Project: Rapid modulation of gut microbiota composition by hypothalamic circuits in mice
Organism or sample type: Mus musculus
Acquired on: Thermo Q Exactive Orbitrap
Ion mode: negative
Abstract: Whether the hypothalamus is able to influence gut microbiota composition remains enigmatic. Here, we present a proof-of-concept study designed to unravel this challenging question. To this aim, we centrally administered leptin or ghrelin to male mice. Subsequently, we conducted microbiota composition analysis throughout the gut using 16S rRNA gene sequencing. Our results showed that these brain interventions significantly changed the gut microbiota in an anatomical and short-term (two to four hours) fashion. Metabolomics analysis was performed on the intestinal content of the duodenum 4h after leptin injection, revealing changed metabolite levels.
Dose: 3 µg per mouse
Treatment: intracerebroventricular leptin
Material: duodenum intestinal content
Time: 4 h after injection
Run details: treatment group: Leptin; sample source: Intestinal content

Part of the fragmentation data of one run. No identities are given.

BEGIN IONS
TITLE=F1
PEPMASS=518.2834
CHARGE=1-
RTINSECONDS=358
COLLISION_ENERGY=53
518.289 100
81.954 70
79.958 19
82.961 12
83.958 7
108.978 6
83.953 4
126.004 4
91.992 3
151.015 3
82.970 3
311.672 3
370.031 3
172.918 3
371.881 3
80.966 3
END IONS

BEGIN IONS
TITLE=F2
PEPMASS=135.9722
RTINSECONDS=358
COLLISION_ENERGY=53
135.972 100
65.838 32
100.785 30
57.440 27
END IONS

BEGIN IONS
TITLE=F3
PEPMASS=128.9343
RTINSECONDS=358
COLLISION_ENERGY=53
84.944 100
71.609 66
86.713 64
70.250 62
56.483 60
63.346 57
112.999 57
56.597 57
50.359 51
END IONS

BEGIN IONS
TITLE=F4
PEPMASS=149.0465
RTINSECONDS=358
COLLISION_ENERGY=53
98.835 100
51.254 91
95.912 86
59.324 85
END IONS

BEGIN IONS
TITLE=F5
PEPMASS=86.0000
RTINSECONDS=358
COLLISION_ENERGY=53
86.000 100
58.271 28
END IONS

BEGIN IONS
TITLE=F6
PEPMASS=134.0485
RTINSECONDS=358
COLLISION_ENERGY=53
91.991 100
118.663 88
119.561 77
110.093 74
79.217 73
60.258 69
52.561 58
END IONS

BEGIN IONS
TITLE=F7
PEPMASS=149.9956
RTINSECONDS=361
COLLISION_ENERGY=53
149.996 100
147.121 67
67.037 64
75.942 61
61.897 53
END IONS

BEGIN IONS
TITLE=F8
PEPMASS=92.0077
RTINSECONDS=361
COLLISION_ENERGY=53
53.956 100
60.037 90
END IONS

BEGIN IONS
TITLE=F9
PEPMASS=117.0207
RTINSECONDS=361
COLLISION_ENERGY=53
73.030 100
91.990 16
59.066 14
66.908 13
57.911 12
56.030 11
END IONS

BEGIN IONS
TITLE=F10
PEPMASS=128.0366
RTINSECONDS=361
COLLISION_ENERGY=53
91.989 100
128.037 65
91.995 37
76.945 23
55.008 21
END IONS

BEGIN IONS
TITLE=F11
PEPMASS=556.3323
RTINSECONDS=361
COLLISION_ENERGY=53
79.958 100
556.333 100
481.389 21
257.067 21
END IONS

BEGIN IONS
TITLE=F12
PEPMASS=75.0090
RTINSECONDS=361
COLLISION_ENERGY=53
75.009 100
71.129 79
61.255 71
57.502 69
55.300 66
59.923 66
56.645 62
END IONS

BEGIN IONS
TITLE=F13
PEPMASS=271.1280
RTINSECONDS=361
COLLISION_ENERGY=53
221.144 100
119.267 98
59.482 96
107.280 86
89.367 85
82.605 80
95.381 77
77.481 77
53.777 75
50.049 74
END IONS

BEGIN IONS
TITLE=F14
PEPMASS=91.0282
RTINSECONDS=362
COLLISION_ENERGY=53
82.966 100
65.685 83
71.595 74
79.195 73
END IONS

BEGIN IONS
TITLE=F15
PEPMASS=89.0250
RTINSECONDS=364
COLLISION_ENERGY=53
89.025 100
71.014 5
76.507 4
57.583 4
53.425 4
64.676 4
END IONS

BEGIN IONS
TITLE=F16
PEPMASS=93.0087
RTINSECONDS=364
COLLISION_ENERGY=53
93.010 100
59.422 90
66.283 87
53.582 85
51.408 79
END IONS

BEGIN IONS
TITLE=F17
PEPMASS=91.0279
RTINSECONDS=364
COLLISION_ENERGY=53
79.849 100
78.309 76
57.621 69
END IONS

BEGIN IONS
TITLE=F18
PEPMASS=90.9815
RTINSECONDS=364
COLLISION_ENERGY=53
60.614 100
80.029 97
54.751 91
60.685 90
57.014 81
END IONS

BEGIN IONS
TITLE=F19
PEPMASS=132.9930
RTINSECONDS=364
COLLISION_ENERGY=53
91.991 100
68.996 95
64.057 72
END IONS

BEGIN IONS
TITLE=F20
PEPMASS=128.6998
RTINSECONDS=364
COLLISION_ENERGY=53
84.944 100
91.992 94
70.725 55
65.329 51
59.910 47
END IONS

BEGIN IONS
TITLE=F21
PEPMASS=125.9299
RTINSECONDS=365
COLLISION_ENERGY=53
91.992 100
81.329 89
121.967 86
92.664 84
69.694 84
85.398 79
62.242 72
62.786 72
53.565 70
END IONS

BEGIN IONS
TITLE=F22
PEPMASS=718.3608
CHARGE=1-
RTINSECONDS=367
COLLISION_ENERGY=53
79.958 100
514.286 68
91.991 21
80.966 18
106.982 13
223.962 5
END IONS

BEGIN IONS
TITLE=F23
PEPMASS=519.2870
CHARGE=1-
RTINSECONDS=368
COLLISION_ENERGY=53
519.291 100
81.954 70
91.988 47
91.995 32
83.958 25
83.953 20
82.962 18
272.705 17
216.781 15
END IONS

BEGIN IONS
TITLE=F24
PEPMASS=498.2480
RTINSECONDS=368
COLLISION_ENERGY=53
79.958 100
91.990 18
187.020 11
END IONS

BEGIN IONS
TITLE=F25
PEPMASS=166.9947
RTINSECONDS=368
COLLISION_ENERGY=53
91.993 100
73.836 26
59.523 25
84.342 24
END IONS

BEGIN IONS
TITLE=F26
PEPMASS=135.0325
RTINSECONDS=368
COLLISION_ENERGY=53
92.026 100
135.032 71
87.907 65
52.068 54
END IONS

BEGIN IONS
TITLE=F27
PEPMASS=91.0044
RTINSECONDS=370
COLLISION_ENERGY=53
62.245 100
53.962 89
51.149 85
58.517 83
58.233 83
59.503 82
62.089 82
END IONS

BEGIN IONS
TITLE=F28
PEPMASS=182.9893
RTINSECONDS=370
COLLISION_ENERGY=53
68.996 100
112.987 22
END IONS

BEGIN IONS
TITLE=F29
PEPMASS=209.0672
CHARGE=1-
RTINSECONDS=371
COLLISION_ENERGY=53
91.993 100
94.062 25
174.353 23
80.252 23
116.827 21
111.559 21
51.019 20
END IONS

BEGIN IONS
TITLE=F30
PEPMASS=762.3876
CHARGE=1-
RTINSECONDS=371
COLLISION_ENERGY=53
79.958 100
514.285 68
80.966 13
106.982 12
303.113 7
108.924 7
91.961 7
605.921 7
END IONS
